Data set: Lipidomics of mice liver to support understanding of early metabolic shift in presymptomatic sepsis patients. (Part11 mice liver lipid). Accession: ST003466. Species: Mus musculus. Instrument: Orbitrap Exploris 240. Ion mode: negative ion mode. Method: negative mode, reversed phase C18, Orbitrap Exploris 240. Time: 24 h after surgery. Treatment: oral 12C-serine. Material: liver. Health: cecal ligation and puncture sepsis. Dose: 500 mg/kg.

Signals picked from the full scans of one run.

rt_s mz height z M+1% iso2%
396 366.911 7.3e4 - - -
396 320.886 7.0e4 - - -
396 706.820 6.4e4 - - -
396 792.515 6.3e4 - - -
396 937.523 6.3e4 - - -
396 597.304 3.3e5 1 45 12
396 563.334 1.7e5 1 41 21
396 590.197 1.3e5 1 52 102
396 544.194 1.1e5 1 38 -
396 561.374 1.0e5 - - -
396 246.965 9.8e4 - - -
396 519.327 9.2e4 - - -
396 560.212 7.8e4 - - -
396 632.816 7.4e4 - - -
396 605.381 7.0e4 - - -
396 543.225 6.4e4 - - -
396 498.847 6.3e4 - - -
396 573.190 6.1e4 - - -
396 544.232 5.9e4 - - -
397 569.195 3.4e5 1 34 81
397 590.333 3.3e5 - - -
397 887.671 2.0e5 1 49 -
397 508.876 2.0e5 - - -
397 600.225 1.8e5 1 49 58
397 931.678 1.3e5 1 64 -
397 545.346 1.2e5 - - -
397 248.849 9.8e4 - - -
397 446.846 7.9e4 - - -
397 250.847 6.9e4 - - -
397 252.927 6.5e4 - - -
397 610.253 6.3e4 - - -
397 219.950 5.9e4 - - -
398 248.960 1.7e5 - - -
398 502.859 1.7e5 - - -
398 343.994 1.4e5 - - -
398 638.833 1.1e5 - - -
398 226.966 1.0e5 - - -
398 274.960 1.0e5 - - -
398 316.887 7.2e4 - - -
398 421.226 1.6e5 1 33 -
398 246.852 8.2e4 - - -
398 531.238 7.8e4 - - -
398 547.232 7.5e4 1 33 43
398 514.275 7.3e4 1 49 -
398 529.238 6.0e4 - - -
399 239.949 1.7e5 - - -
400 249.978 2.5e5 - - -
400 225.897 1.5e5 - - -
401 945.512 1.8e5 1 37 -
401 737.537 1.7e5 - - -
401 1013.494 7.3e4 - - -
402 877.524 2.2e5 1 48 22
402 883.539 1.3e5 1 35 -
402 799.527 1.0e5 - - -
402 211.949 9.5e4 - - -
402 992.488 9.4e4 1 67 -
402 780.479 8.5e4 1 70 -
402 1246.452 6.7e4 - - -
403 976.506 1.6e5 - - -
403 1033.531 9.7e4 1 56 -
403 1042.490 8.6e4 - - -
403 939.161 1.8e5 1 80 71
403 877.215 1.2e5 1 78 93
403 1056.537 1.2e5 - - -
403 863.537 1.1e5 - - -
403 999.495 1.0e5 - - -
403 1109.475 9.0e4 - - -
403 1066.483 8.4e4 - - -
404 988.542 1.5e5 - - -
404 900.483 1.3e5 - - -
404 449.312 8.6e4 - - -
404 1094.498 7.1e4 - - -
405 818.158 2.8e5 1 77 45
405 843.533 2.5e5 1 37 -
405 201.071 1.6e5 - - -
405 1032.528 1.5e5 - - -
405 728.108 1.4e5 - - -
405 1003.516 1.3e5 - - -
405 239.903 1.3e5 - - -
405 791.541 1.1e5 - - -
405 1004.494 7.1e4 - - -
405 491.359 3.4e5 1 42 -
405 817.157 3.1e5 - - -
405 965.543 2.4e5 1 58 -
405 1041.486 1.9e5 - - -
405 727.107 1.7e5 - - -
405 203.074 1.4e5 - - -
405 996.493 1.3e5 1 94 -
405 1000.490 1.2e5 - - -
405 729.105 1.1e5 - - -
405 1040.479 8.5e4 - - -
405 227.496 7.9e4 - - -
405 919.496 7.7e4 - - -
405 988.476 6.2e4 - - -
405 344.135 6.1e4 - - -
406 1055.532 1.8e5 - - -
406 1037.493 1.3e5 - - -
406 535.289 8.9e4 - - -
406 901.488 6.1e4 - - -
406 1006.485 6.0e4 - - -
407 868.465 3.3e5 - - -
407 1110.475 2.6e5 - - -
407 998.492 2.5e5 - - -
407 984.539 2.1e5 - - -
407 1064.481 1.5e5 - - -
407 212.643 1.0e5 - - -
407 872.486 7.6e4 - - -
407 1055.464 7.4e4 - - -
407 212.894 7.2e4 - - -
407 979.505 6.3e4 - - -
407 970.493 2.4e5 - - -
407 1002.507 1.9e5 - - -
407 936.453 1.4e5 - - -
407 1013.540 1.4e5 - - -
407 972.491 1.4e5 - - -
408 908.519 3.7e5 - - -
408 790.536 2.3e5 - - -
408 904.527 1.5e5 - - -
408 836.474 9.3e4 - - -
408 522.195 8.9e4 - - -
408 1179.468 8.3e4 - - -
408 770.512 7.5e4 - - -
408 1081.526 6.7e4 - - -
408 724.492 6.4e4 - - -
408 995.493 5.9e4 - - -
409 869.468 1.8e5 1 29 -
409 985.541 1.1e5 - - -
409 1065.489 1.1e5 - - -
409 227.493 7.6e4 - - -
409 417.207 7.2e4 - - -
409 297.047 7.0e4 - - -
409 1001.495 6.1e4 - - -
409 803.105 1.7e5 1 69 68
409 971.497 1.5e5 - - -
409 874.482 1.2e5 - - -
409 937.457 8.7e4 - - -
410 1116.493 2.5e5 1 72 30
410 607.328 2.3e5 - - -
410 1038.480 1.9e5 1 58 -
410 750.530 1.9e5 1 46 -
410 1178.462 1.7e5 - - -
410 1111.480 1.5e5 1 62 -
410 1132.469 9.2e4 - - -
410 507.294 8.8e4 - - -
410 796.465 6.9e4 - - -
411 1050.512 2.0e5 - - -
411 1054.523 1.7e5 - - -
411 465.247 1.3e5 - - -
411 1080.522 1.3e5 - - -
411 1066.483 9.5e4 1 74 -
411 1070.494 9.2e4 - - -
411 495.244 8.3e4 - - -
411 318.023 7.2e4 - - -
411 1122.444 6.6e4 - - -
411 1184.482 1.0e5 1 66 -
411 222.985 9.2e4 - - -
411 977.511 9.0e4 1 77 -
411 467.189 6.8e4 - - -
411 1142.495 6.1e4 - - -
412 1106.469 8.1e4 - - -
412 543.224 7.5e4 - - -
413 228.960 2.4e5 - - -
413 271.007 1.8e5 - - -
413 1246.449 9.1e4 1 60 -
413 212.946 8.7e4 - - -
413 257.955 8.1e4 - - -
413 258.952 7.3e4 - - -
413 300.013 6.7e4 - - -
413 460.104 6.6e4 - - -
413 1007.147 6.3e4 1 95 94
413 295.043 6.0e4 - - -
413 204.974 2.2e5 - - -
413 211.949 7.7e4 - - -
414 252.997 2.8e5 - - -
414 271.921 7.5e4 - - -
415 565.281 1.1e5 1 38 -
415 248.960 8.8e4 - - -
415 274.960 8.3e4 - - -
415 203.978 6.7e4 - - -
416 254.957 1.7e5 - - -
416 494.106 1.0e5 - - -
416 313.054 8.8e4 - - -
416 308.908 8.5e4 - - -
416 263.889 7.9e4 - - -
417 502.137 1.5e5 - - -
417 1142.510 1.3e5 1 59 -
417 1136.491 8.4e4 - - -
417 225.002 7.0e4 - - -
417 788.522 1.8e5 1 52 -
417 1204.477 7.1e4 1 52 -
418 885.549 1.0e5 - - -
418 929.540 8.2e4 1 40 -
418 348.984 7.5e4 - - -
418 391.031 6.3e4 - - -
418 866.547 2.8e5 - - -
418 1074.521 2.5e5 1 70 28
418 950.499 1.2e5 1 46 -
418 960.536 1.0e5 1 70 -
418 492.109 1.0e5 1 36 -
418 608.330 1.0e5 - - -
418 504.135 9.7e4 - - -
418 1028.524 7.5e4 1 71 -
418 347.020 7.5e4 - - -
418 1048.441 7.4e4 1 64 47
418 204.957 7.4e4 - - -
418 850.612 7.3e4 - - -
418 1081.545 7.1e4 - - -
418 709.481 6.6e4 1 38 -
418 1038.549 6.3e4 1 47 -
419 1012.550 2.5e5 1 62 15
419 925.501 1.2e5 1 40 -
419 932.497 9.9e4 1 54 -
419 993.491 6.4e4 - - -
419 1148.453 6.2e4 1 48 -
419 1019.495 6.2e4 - - -
420 918.481 3.6e5 1 50 20
420 928.538 1.7e5 - - -
420 306.937 1.7e5 - - -
420 893.565 1.1e5 1 55 -
420 892.488 8.6e4 1 74 42
420 990.555 7.6e4 1 91 37
420 940.472 6.0e4 1 46 -
421 986.469 2.2e5 1 59 -
421 924.499 2.0e5 - - -
422 712.492 2.7e5 1 47 15
422 750.506 1.4e5 1 60 -
422 1018.491 7.8e4 - - -
422 954.478 6.2e4 1 59 -
422 257.819 1.2e5 - - -
422 1054.457 1.1e5 - - -
424 221.842 3.1e5 - - -
424 255.822 1.4e5 - - -
424 226.966 8.3e4 - - -
424 207.837 2.3e5 - - -
424 212.911 6.5e4 - - -
425 372.901 1.9e5 - - -
425 508.876 1.2e5 - - -
425 700.492 8.4e4 1 51 -
425 321.904 7.6e4 - - -
425 209.834 7.6e4 - - -
425 223.839 6.2e4 - - -
426 205.840 2.0e5 - - -
426 440.888 2.0e5 - - -
426 434.872 9.9e4 - - -
426 638.834 6.7e4 - - -
426 242.943 3.4e5 - - -
426 288.936 2.1e5 - - -
426 248.900 1.0e5 - - -
426 294.885 1.0e5 - - -
426 570.846 9.6e4 - - -
426 502.859 9.3e4 - - -
426 576.863 7.3e4 - - -
426 300.902 6.3e4 - - -
427 310.931 1.6e5 - - -
428 898.087 1.9e5 1 51 41
428 896.089 1.6e5 1 81 -
428 378.918 1.3e5 - - -
428 261.892 1.2e5 - - -
428 352.854 6.0e4 - - -
428 215.868 2.7e5 - - -
428 235.926 2.2e5 - - -
428 701.297 2.1e5 1 63 27
428 217.866 1.6e5 - - -
428 906.118 1.3e5 1 86 89
428 229.921 1.3e5 - - -
428 974.488 1.2e5 1 51 -
428 912.519 1.1e5 1 51 -
428 231.918 9.2e4 - - -
428 720.223 8.1e4 - - -
428 859.198 7.8e4 1 63 79
428 241.946 6.7e4 - - -
428 313.968 6.2e4 - - -
428 227.894 5.9e4 - - -
429 844.531 3.1e5 1 53 15
429 906.502 1.9e5 1 47 -
429 790.539 1.7e5 1 61 -
429 828.509 8.6e4 1 43 -
429 793.534 5.9e4 1 42 -
430 229.874 1.4e5 - - -
430 1042.478 8.3e4 - - -
430 732.496 7.7e4 - - -
431 1005.495 1.8e5 1 61 -
431 622.466 1.8e5 - - -
431 1151.480 1.8e5 1 58 -
431 1089.512 1.2e5 1 52 -
431 1167.449 1.2e5 1 73 -
431 1145.459 8.8e4 - - -
431 1073.466 8.5e4 - - -
431 1235.434 8.1e4 - - -
431 1018.513 6.5e4 - - -
432 943.507 2.2e5 1 65 55
432 554.479 1.7e5 - - -
432 1099.461 1.3e5 - - -
432 544.450 1.2e5 - - -
432 571.469 1.0e5 - - -
432 984.465 9.5e4 - - -
432 1011.493 8.7e4 - - -
432 299.919 8.1e4 - - -
432 1030.467 7.9e4 - - -
432 983.517 3.6e5 1 57 -
432 999.528 1.5e5 1 85 -
432 911.529 1.5e5 - - -
432 1037.495 1.1e5 - - -
432 817.158 9.6e4 - - -
432 1092.493 9.4e4 - - -
433 969.510 2.2e5 1 84 30
433 861.550 1.4e5 - - -
433 1028.436 7.6e4 - - -
433 353.200 6.4e4 - - -
434 862.554 1.4e5 - - -
434 973.521 1.3e5 - - -
434 822.466 1.3e5 - - -
434 817.534 3.1e5 - - -
434 876.490 2.5e5 - - -
434 960.539 1.0e5 - - -
434 449.312 8.5e4 - - -
434 291.200 8.2e4 - - -
435 201.071 2.5e5 - - -
435 203.074 2.4e5 - - -
435 492.361 1.7e5 - - -
435 362.875 9.3e4 - - -
435 221.391 9.0e4 - - -
436 265.148 1.0e5 - - -
436 421.226 2.4e5 - - -
436 297.153 1.8e5 - - -
436 277.184 1.0e5 - - -
436 833.506 9.9e4 - - -
436 227.495 9.7e4 - - -
437 878.524 3.3e5 - - -
437 902.591 1.9e5 1 61 -
437 847.479 1.8e5 - - -
437 949.439 1.7e5 - - -
437 907.434 1.4e5 - - -
437 911.442 8.4e4 - - -
437 895.489 7.7e4 - - -
437 877.493 1.8e5 - - -
437 908.437 1.5e5 - - -
437 344.135 7.5e4 - - -
438 343.994 2.0e5 - - -
438 1086.476 1.3e5 - - -
438 825.503 1.2e5 - - -
438 206.643 8.3e4 - - -
439 961.456 2.0e5 1 59 -
439 960.537 8.7e4 - - -
439 967.477 6.6e4 - - -
439 685.481 2.8e5 1 49 -
439 818.530 2.8e5 1 43 -
439 910.523 2.7e5 - - -
439 846.469 2.5e5 - - -
439 940.540 2.1e5 1 62 -
439 879.526 1.9e5 - - -
439 910.441 1.2e5 - - -
439 1083.494 1.1e5 - - -
440 911.568 3.3e5 1 65 -
440 896.487 2.5e5 1 60 -
440 203.082 2.0e5 - - -
440 968.486 8.2e4 - - -
440 897.555 7.9e4 - - -
441 924.481 3.7e5 1 54 -
441 843.550 2.6e5 - - -
441 914.457 1.2e5 1 47 -
441 973.510 6.7e4 - - -
441 1024.504 3.5e5 1 65 21
441 962.535 3.5e5 1 55 -
441 820.466 2.5e5 1 43 44
441 884.517 2.0e5 - - -
441 1022.423 1.9e5 - - -
441 882.453 1.6e5 - - -
441 1028.440 1.6e5 1 57 -
441 946.490 1.2e5 1 64 -
441 966.469 1.1e5 - - -
441 1090.411 1.0e5 - - -
441 1014.479 1.0e5 - - -
441 950.433 9.8e4 - - -
441 1008.531 9.8e4 - - -
441 944.475 8.3e4 - - -
441 1040.485 7.9e4 - - -
442 978.509 1.0e5 1 59 -
442 976.428 8.0e4 - - -
442 1087.479 7.5e4 - - -
442 978.437 7.1e4 - - -
443 1092.492 1.5e5 1 70 -
443 746.513 1.1e5 - - -
443 1030.523 6.9e4 - - -
443 726.508 2.1e5 1 48 -
443 1056.533 6.9e4 - - -
443 348.984 6.7e4 - - -
444 271.007 1.5e5 - - -
444 844.549 1.5e5 1 47 -
444 306.937 1.4e5 - - -
444 254.957 1.4e5 - - -
444 465.247 1.2e5 - - -
444 608.330 7.4e4 - - -
444 1091.415 5.9e4 - - -
445 219.845 3.1e5 - - -
445 221.842 2.1e5 - - -
445 228.960 2.1e5 - - -
445 512.166 1.4e5 - - -
445 229.874 1.3e5 - - -
445 215.869 1.2e5 - - -
